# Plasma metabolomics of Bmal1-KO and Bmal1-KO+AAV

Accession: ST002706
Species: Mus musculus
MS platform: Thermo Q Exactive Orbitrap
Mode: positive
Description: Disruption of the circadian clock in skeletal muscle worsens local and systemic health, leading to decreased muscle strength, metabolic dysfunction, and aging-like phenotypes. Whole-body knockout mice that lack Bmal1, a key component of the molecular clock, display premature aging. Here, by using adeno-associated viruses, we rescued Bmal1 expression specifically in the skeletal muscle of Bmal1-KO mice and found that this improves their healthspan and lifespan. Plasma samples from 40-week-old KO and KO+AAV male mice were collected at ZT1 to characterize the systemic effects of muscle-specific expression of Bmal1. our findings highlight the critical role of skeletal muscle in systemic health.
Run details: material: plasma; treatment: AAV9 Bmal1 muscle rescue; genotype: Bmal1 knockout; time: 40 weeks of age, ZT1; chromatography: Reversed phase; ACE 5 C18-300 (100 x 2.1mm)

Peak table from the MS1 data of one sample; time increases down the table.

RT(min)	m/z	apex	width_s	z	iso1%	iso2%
0.75	129.102	7.3e5	1	-	-	-
0.75	348.723	6.9e5	1	-	-	-
0.75	157.073	6.8e5	1	-	-	-
0.75	232.807	6.2e5	3	-	-	-
0.75	191.138	5.4e5	1	-	-	-
0.75	72.081	5.4e5	1	-	-	-
0.75	112.087	5.1e5	1	-	-	-
0.75	314.778	4.1e5	1	-	-	-
0.75	377.805	3.8e5	2	-	-	-
0.75	183.109	3.8e5	1	-	-	-
0.75	106.050	3.7e5	2	-	-	-
0.75	476.621	3.1e5	1	-	-	-
0.75	149.993	3.1e5	1	-	-	-
0.75	199.083	3.0e5	1	-	-	-
0.75	203.931	2.9e5	2	-	-	-
0.75	350.720	2.8e5	1	-	-	-
0.75	224.112	2.7e5	2	-	-	-
0.75	176.115	2.2e5	2	-	-	-
0.75	433.766	2.1e5	1	-	-	-
0.75	209.957	2.1e5	1	-	-	-
0.75	150.013	2.0e5	2	-	-	-
0.75	379.803	1.8e5	1	-	-	-
0.75	176.147	1.7e5	1	-	-	-
0.75	437.761	1.5e5	1	-	-	-
0.75	333.823	1.4e5	1	-	-	-
0.75	509.696	1.4e5	1	-	-	-
0.75	477.748	1.4e5	1	-	-	-
0.75	451.738	1.4e5	1	-	-	-
0.75	145.984	1.4e5	1	-	-	-
0.75	417.793	1.4e5	1	-	-	-
0.75	421.788	1.3e5	1	-	-	-
0.75	479.744	1.2e5	2	-	-	-
0.76	222.027	1.0e6	4	-	-	-
0.76	216.833	9.9e5	3	-	-	-
0.76	205.117	7.3e5	1	-	-	-
0.76	191.102	6.7e5	2	-	-	-
0.76	200.858	6.0e5	1	-	-	-
0.76	155.042	5.5e5	2	-	-	-
0.76	259.892	5.3e5	2	-	-	-
0.76	317.849	4.6e5	1	-	-	-
0.76	510.816	4.5e5	1	-	-	-
0.76	285.903	4.2e5	2	-	-	-
0.76	359.835	4.0e5	1	-	-	-
0.76	319.847	3.7e5	2	-	-	-
0.76	158.874	3.4e5	3	-	-	-
0.76	508.819	3.3e5	1	-	-	-
0.76	91.058	3.0e5	1	-	-	-
0.76	512.813	2.7e5	1	-	-	-
0.76	526.789	2.7e5	1	-	-	-
0.76	350.916	2.7e5	1	-	-	-
0.76	112.037	2.6e5	1	-	-	-
0.76	435.764	2.5e5	1	-	-	-
0.76	261.889	2.3e5	1	-	-	-
0.76	396.895	2.2e5	1	-	-	-
0.76	338.937	1.8e5	1	-	-	-
0.76	347.854	1.8e5	1	-	-	-
0.76	171.981	1.8e5	2	-	-	-
0.76	363.829	1.7e5	1	-	-	-
0.76	275.920	1.6e5	1	-	-	-
0.76	408.875	1.5e5	1	-	-	-
0.76	179.055	1.2e5	2	-	-	-
0.76	104.992	1.2e5	1	-	-	-
0.76	336.940	1.0e6	1	-	-	-
0.76	243.918	8.4e5	2	-	-	-
0.76	376.928	7.3e5	1	-	-	-
0.76	394.899	7.2e5	1	-	-	-
0.76	301.876	6.8e5	2	-	-	-
0.76	264.972	6.8e5	1	-	-	-
0.76	392.901	6.8e5	1	-	-	-
0.76	378.924	6.7e5	1	-	-	-
0.76	222.988	6.0e5	2	-	-	-
0.76	303.872	4.9e5	2	-	-	-
0.76	361.831	4.7e5	2	-	-	-
0.76	187.956	4.3e5	2	-	-	-
0.76	164.029	4.2e5	1	-	-	-
0.76	245.914	4.0e5	2	-	-	-
0.76	180.003	3.9e5	1	-	-	-
0.76	231.937	3.8e5	2	-	-	-
0.76	375.809	3.1e5	1	-	-	-
0.76	494.840	2.8e5	1	-	-	-
0.76	287.898	2.8e5	2	-	-	-
0.76	380.921	2.7e5	1	-	-	-
0.76	322.962	2.6e5	1	-	-	-
0.76	289.897	2.6e5	2	-	-	-
0.76	410.003	2.5e5	1	-	-	-
0.76	280.946	2.4e5	1	-	-	-
0.76	229.940	2.3e5	2	-	-	-
0.76	266.970	2.2e5	1	-	-	-
0.76	345.858	2.0e5	1	-	-	-
0.76	524.791	1.7e5	1	-	-	-
0.76	227.943	6.2e5	2	-	-	-
0.76	248.999	5.2e5	1	-	-	-
0.76	408.007	4.3e5	1	-	-	-
0.76	273.923	3.8e5	2	-	-	-
0.76	371.101	3.7e5	3	-	-	-
0.76	322.930	3.3e5	1	-	-	-
0.76	257.948	3.2e5	2	-	-	-
0.76	306.957	3.0e5	1	-	-	-
0.76	499.031	2.8e5	1	-	-	-
0.76	332.955	2.1e5	1	-	-	-
0.76	380.052	2.0e5	1	-	-	-
0.76	352.915	1.9e5	1	-	-	-
0.76	153.127	1.9e5	2	-	-	-
0.76	250.995	1.8e5	1	-	-	-
0.77	199.168	2.2e5	3	-	-	-
0.77	157.122	1.9e5	2	-	-	-
0.77	328.065	6.4e5	2	-	-	-
0.77	123.044	5.2e5	3	-	-	-
0.77	133.061	4.4e5	2	-	-	-
0.77	256.102	3.3e5	1	-	-	-
0.77	101.071	8.8e5	2	-	-	-
0.77	148.073	8.4e5	2	-	-	-
0.77	87.044	8.3e5	2	-	-	-
0.77	128.017	7.9e5	2	-	-	-
0.77	91.039	6.9e5	2	-	-	-
0.77	84.081	6.1e5	2	-	-	-
0.77	288.073	6.0e5	1	-	-	-
0.77	101.060	4.8e5	2	-	-	-
0.77	168.005	4.7e5	2	-	-	-
0.77	221.063	3.8e5	3	-	-	-
0.77	83.061	3.7e5	2	-	-	-
0.77	221.152	3.2e5	3	-	-	-
0.77	217.107	2.6e5	10	-	-	-
0.77	91.055	1.9e5	2	-	-	-
0.77	111.117	1.1e5	3	-	-	-
0.78	180.086	9.5e5	2	-	-	-
0.78	74.061	7.2e5	2	-	-	-
0.78	107.049	5.4e5	2	-	-	-
0.78	184.072	5.0e5	2	-	-	-
0.78	115.075	3.5e5	2	-	-	-
0.78	99.081	3.0e5	2	-	-	-
0.78	225.121	2.9e5	1	-	-	-
0.78	113.023	2.9e5	1	-	-	-
0.78	121.065	2.8e5	1	-	-	-
0.78	106.086	2.6e5	1	-	-	-
0.78	125.023	1.2e5	3	-	-	-
0.78	159.112	1.1e5	2	-	-	-
0.78	103.039	9.9e5	2	-	-	-
0.78	115.039	9.7e5	2	-	-	-
0.78	81.034	9.5e5	1	-	-	-
0.78	204.086	9.4e5	2	-	-	-
0.78	117.055	8.1e5	2	-	-	-
0.78	289.090	7.6e5	2	-	-	-
0.78	119.034	5.9e5	2	-	-	-
0.78	168.065	5.8e5	1	-	-	-
0.78	98.984	3.1e5	1	-	-	-
0.78	171.089	3.0e5	2	-	-	-
0.78	108.011	3.0e5	1	-	-	-
0.78	139.111	2.9e5	3	-	-	-
0.78	143.106	2.8e5	3	-	-	-
0.78	129.091	2.3e5	1	-	-	-
0.78	86.060	2.2e5	1	-	-	-
0.78	73.065	1.4e5	2	-	-	-
0.78	153.091	1.2e5	3	-	-	-
0.78	247.058	6.1e5	1	-	-	-
0.78	271.081	5.1e5	1	-	-	-
0.78	349.121	3.3e5	1	-	-	-
0.78	117.091	2.2e5	1	-	-	-
0.78	133.049	1.3e5	1	-	-	-
0.79	186.076	6.2e5	2	-	-	-
0.79	155.010	3.2e5	1	-	-	-
0.79	73.029	3.2e5	2	-	-	-
0.79	101.023	2.6e5	1	-	-	-
0.79	413.083	2.5e5	2	-	-	-
0.79	111.044	2.0e5	1	-	-	-
0.79	71.050	1.8e5	1	-	-	-
0.79	142.047	7.8e5	3	-	-	-
0.79	290.076	2.5e5	1	-	-	-
0.79	154.047	8.7e5	2	-	-	-
0.79	264.972	5.4e5	2	-	-	-
0.79	406.077	5.1e5	2	-	-	-
0.79	248.999	4.7e5	2	-	-	-
0.79	429.057	2.6e5	2	-	-	-
0.79	215.042	2.5e5	2	-	-	-
0.79	233.062	2.0e5	2	-	-	-
0.79	515.004	1.6e5	1	-	-	-
0.79	396.862	1.6e5	1	-	-	-
0.80	390.104	8.6e5	2	-	-	-
0.80	229.049	3.7e5	2	-	-	-
0.80	214.153	3.3e5	3	-	-	-
0.80	306.957	2.7e5	1	-	-	-
0.80	266.971	2.3e5	1	-	-	-
0.80	209.011	2.2e5	1	-	-	-
0.80	264.010	2.1e5	2	-	-	-
0.80	199.030	1.9e5	2	-	-	-
0.80	382.887	1.9e5	1	-	-	-
0.80	338.903	1.7e5	1	-	-	-
0.80	380.889	1.7e5	1	-	-	-
0.80	196.864	1.0e6	2	-	-	-
0.80	441.073	5.7e5	2	-	-	-
0.80	140.903	5.1e5	4	-	-	-
0.80	392.902	4.6e5	2	-	-	-
0.80	254.824	3.7e5	2	-	-	-
0.80	338.937	2.7e5	2	-	-	-
0.80	499.031	2.6e5	1	-	-	-
0.80	322.963	2.3e5	2	-	-	-
0.80	510.815	2.3e5	2	-	-	-
0.80	422.655	2.3e5	2	-	-	-
0.80	348.723	2.2e5	2	-	-	-
0.80	443.071	2.0e5	2	-	-	-
0.80	501.030	1.9e5	4	-	-	-
0.80	480.615	1.7e5	2	-	-	-
0.80	272.793	1.0e6	2	-	-	-
0.80	216.833	6.3e5	2	-	-	-
0.80	174.848	4.9e5	2	-	-	-
0.80	394.901	4.6e5	2	-	-	-
0.80	376.928	4.5e5	2	-	-	-
0.80	346.726	4.2e5	2	-	-	-
0.80	468.139	4.0e5	1	-	-	-
0.80	404.684	3.8e5	2	-	-	-
0.80	276.971	3.8e5	2	-	-	-
0.80	186.827	3.5e5	2	-	-	-
0.80	330.752	3.1e5	2	-	-	-
0.80	229.979	2.7e5	2	-	-	-
0.80	186.943	2.6e5	2	-	-	-
0.80	140.980	2.2e5	2	-	-	-
0.80	350.917	2.0e5	2	-	-	-
0.80	484.114	2.0e5	1	-	-	-
0.80	248.781	2.0e5	1	-	-	-
0.80	292.762	1.7e5	2	-	-	-
0.80	396.894	1.7e5	1	-	-	-
0.80	149.063	1.6e5	2	-	-	-
0.80	462.643	1.6e5	2	-	-	-
0.80	100.917	1.5e5	3	-	-	-
0.80	526.787	1.5e5	2	-	-	-
0.80	438.631	1.5e5	2	-	-	-
0.80	158.921	1.1e5	2	-	-	-
0.81	156.877	1.0e6	2	-	-	-
0.81	288.768	9.9e5	2	-	-	-
0.81	228.812	9.2e5	2	-	-	-
0.81	170.042	8.3e5	2	-	-	-
0.81	270.796	7.7e5	2	-	-	-
0.81	175.058	6.7e5	4	-	-	-
0.81	286.770	6.3e5	2	-	-	-
0.81	290.764	5.7e5	2	-	-	-
0.81	244.079	5.1e5	3	-	-	-
0.81	304.742	4.8e5	3	-	-	-
0.81	192.023	4.4e5	2	-	-	-
0.81	340.047	3.9e5	2	-	-	-
0.81	306.740	3.6e5	2	-	-	-
0.81	232.806	3.4e5	2	-	-	-
0.81	260.999	3.1e5	2	-	-	-
0.81	406.682	2.9e5	2	-	-	-
0.81	362.700	2.7e5	2	-	-	-
0.81	388.710	2.4e5	2	-	-	-
0.81	328.755	2.2e5	2	-	-	-
0.81	180.003	2.0e5	2	-	-	-
0.81	258.816	1.9e5	2	-	-	-
0.81	402.687	1.8e5	3	-	-	-
0.81	186.015	1.7e5	2	-	-	-
0.81	287.937	1.7e5	1	-	-	-
0.81	218.830	1.6e5	1	-	-	-
0.81	408.680	1.5e5	2	-	-	-
0.81	386.713	1.4e5	2	-	-	-
0.81	494.841	1.3e5	1	-	-	-
0.81	512.813	1.3e5	2	-	-	-
0.81	352.916	1.1e5	1	-	-	-
0.81	230.809	9.3e5	2	-	-	-
0.81	177.086	8.1e5	3	-	-	-
0.81	116.891	6.4e5	3	-	-	-
0.81	256.820	4.6e5	2	-	-	-
0.81	302.745	3.6e5	2	-	-	-
0.81	420.659	3.4e5	2	-	-	-
0.81	234.988	3.3e5	2	-	-	-
0.81	200.858	3.2e5	3	-	-	-
0.81	356.021	3.1e5	2	-	-	-
0.81	244.785	3.0e5	3	-	-	-
0.81	328.983	2.8e5	3	-	-	-
0.81	411.981	2.5e5	2	-	-	-
0.81	396.008	2.4e5	2	-	-	-
0.81	390.708	2.3e5	2	-	-	-
0.81	217.067	2.2e5	3	-	-	-
0.81	413.979	1.9e5	2	-	-	-
0.81	200.103	1.6e5	1	-	-	-
0.81	478.617	1.5e5	1	-	-	-
0.81	380.921	1.5e5	2	-	-	-
0.81	460.141	1.4e5	1	-	-	-
0.81	132.085	1.2e5	2	-	-	-
0.81	278.969	1.1e5	2	-	-	-
0.81	122.069	8.8e5	2	-	-	-
0.81	354.024	8.3e5	2	-	-	-
0.81	274.791	4.3e5	3	-	-	-
0.81	246.784	3.2e5	3	-	-	-
0.81	292.946	2.6e5	2	-	-	-
0.81	188.825	2.5e5	2	-	-	-
0.81	344.728	2.1e5	2	-	-	-
0.81	471.939	1.8e5	1	-	-	-
0.81	102.091	1.7e5	2	-	-	-
0.81	360.703	1.6e5	3	-	-	-
0.81	364.698	1.6e5	2	-	-	-
0.81	464.640	1.5e5	2	-	-	-
0.81	398.005	1.5e5	2	-	-	-
0.81	123.941	1.4e5	2	-	-	-
0.81	369.997	1.3e5	2	-	-	-
0.81	436.633	1.2e5	2	-	-	-
0.81	178.071	1.0e5	2	-	-	-
0.82	220.105	5.4e5	2	-	-	-
0.82	207.998	3.6e5	2	-	-	-
0.82	189.046	2.1e5	2	-	-	-
0.82	187.144	1.9e5	2	-	-	-
0.82	199.068	1.7e5	2	-	-	-
0.82	139.914	1.5e5	2	-	-	-
0.82	320.716	1.3e5	2	-	-	-
0.82	303.911	1.1e5	1	-	-	-
0.82	150.112	6.6e5	2	-	-	-
0.82	287.000	6.2e5	3	-	-	-
0.82	271.039	4.9e5	2	-	-	-
0.82	537.194	3.6e5	2	-	-	-
0.82	280.992	3.4e5	3	-	-	-
0.82	104.992	2.5e5	2	-	-	-
0.82	346.956	2.1e5	2	-	-	-
0.82	402.917	2.0e5	2	-	-	-
0.82	303.085	1.7e5	1	-	-	-
0.82	469.941	1.6e5	2	-	-	-
0.82	185.041	1.5e5	4	-	-	-
0.82	404.915	1.3e5	2	-	-	-
0.82	248.781	1.1e5	2	-	-	-
0.82	124.023	1.1e5	2	-	-	-
0.82	467.063	1.1e5	1	-	-	-
0.82	143.054	7.8e5	2	-	-	-
0.82	122.924	5.2e5	2	-	-	-
0.82	344.958	5.1e5	3	-	-	-
0.82	302.975	3.7e5	3	-	-	-
0.82	222.867	3.6e5	2	-	-	-
0.82	287.014	3.1e5	2	-	-	-
0.82	126.052	3.0e5	2	-	-	-
0.82	238.841	2.8e5	2	-	-	-
0.82	165.013	2.4e5	2	-	-	-
0.82	367.931	2.2e5	2	-	-	-
0.82	240.837	2.1e5	2	-	-	-
0.82	451.090	2.0e5	2	-	-	-
0.82	195.109	1.8e5	2	-	-	-
0.82	477.168	1.6e5	1	-	-	-
0.82	178.108	1.6e5	2	-	-	-
0.82	168.062	1.4e5	2	-	-	-
0.82	348.078	1.2e5	1	-	-	-
0.83	252.014	6.3e5	2	-	-	-
0.83	106.951	3.1e5	2	-	-	-
0.83	260.052	3.1e5	2	-	-	-
0.83	232.897	2.6e5	2	-	-	-
0.83	309.972	2.5e5	2	-	-	-
0.83	84.019	2.1e5	2	-	-	-
0.83	225.990	1.9e5	2	-	-	-
0.83	335.983	1.7e5	2	-	-	-
0.83	210.016	1.7e5	2	-	-	-
0.83	418.891	1.4e5	2	-	-	-
0.83	362.930	1.4e5	2	-	-	-
0.83	427.887	1.4e5	1	-	-	-
0.83	282.822	1.3e5	2	-	-	-
0.83	311.969	1.3e5	2	-	-	-
0.83	100.994	1.3e5	3	-	-	-
0.83	409.915	1.3e5	2	-	-	-
0.83	420.889	1.2e5	2	-	-	-
0.83	553.167	1.1e5	1	-	-	-
0.83	460.876	1.0e5	1	-	-	-
0.83	204.009	6.4e5	2	-	-	-
0.83	293.998	5.7e5	2	-	-	-
0.83	351.956	3.0e5	2	-	-	-
0.83	360.932	2.4e5	3	-	-	-
0.83	206.893	2.2e5	2	-	-	-
0.83	196.982	2.1e5	3	-	-	-
0.83	216.921	1.9e5	2	-	-	-
0.83	255.144	1.7e5	2	-	-	-
0.83	369.927	1.5e5	2	-	-	-
0.83	135.003	1.2e5	2	-	-	-
0.83	425.888	1.1e5	1	-	-	-
0.83	254.011	1.1e5	1	-	-	-
0.83	234.893	1.1e5	1	-	-	-
0.83	331.109	1.1e5	2	-	-	-
0.83	298.797	1.1e5	2	-	-	-
0.83	146.081	8.6e5	3	-	-	-
0.83	189.134	6.1e5	1	-	-	-
0.83	90.977	5.5e5	2	-	-	-
0.83	173.128	5.1e5	2	-	-	-
0.83	189.073	4.7e5	3	-	-	-
0.83	278.024	4.0e5	2	-	-	-
0.83	271.026	3.0e5	3	-	-	-
0.83	353.954	2.0e5	2	-	-	-
0.83	211.083	1.5e5	1	-	-	-
0.83	411.913	1.3e5	1	-	-	-
0.83	130.097	1.3e5	2	-	-	-
0.83	184.057	1.2e5	2	-	-	-
0.83	144.992	1.1e5	1	-	-	-
0.84	143.118	8.7e5	1	1	9	-
0.84	187.107	3.0e5	2	-	-	-
0.84	113.071	2.9e5	2	-	-	-
0.84	267.145	2.0e5	2	-	-	-
0.84	244.041	1.8e5	4	-	-	-
0.84	189.036	1.4e5	3	-	-	-
0.84	141.065	1.3e5	3	-	-	-
0.84	70.065	1.1e5	3	-	-	-
0.84	189.015	2.5e5	3	-	-	-
0.84	177.099	2.0e5	2	-	-	-
0.84	245.035	1.6e5	3	-	-	-
0.84	320.130	1.5e5	1	-	-	-
0.84	133.097	1.2e5	4	-	-	-
0.84	75.045	7.1e5	3	-	-	-
0.84	315.163	3.8e5	1	-	-	-
0.84	131.010	2.1e5	1	-	-	-
0.84	185.055	2.0e5	2	-	-	-
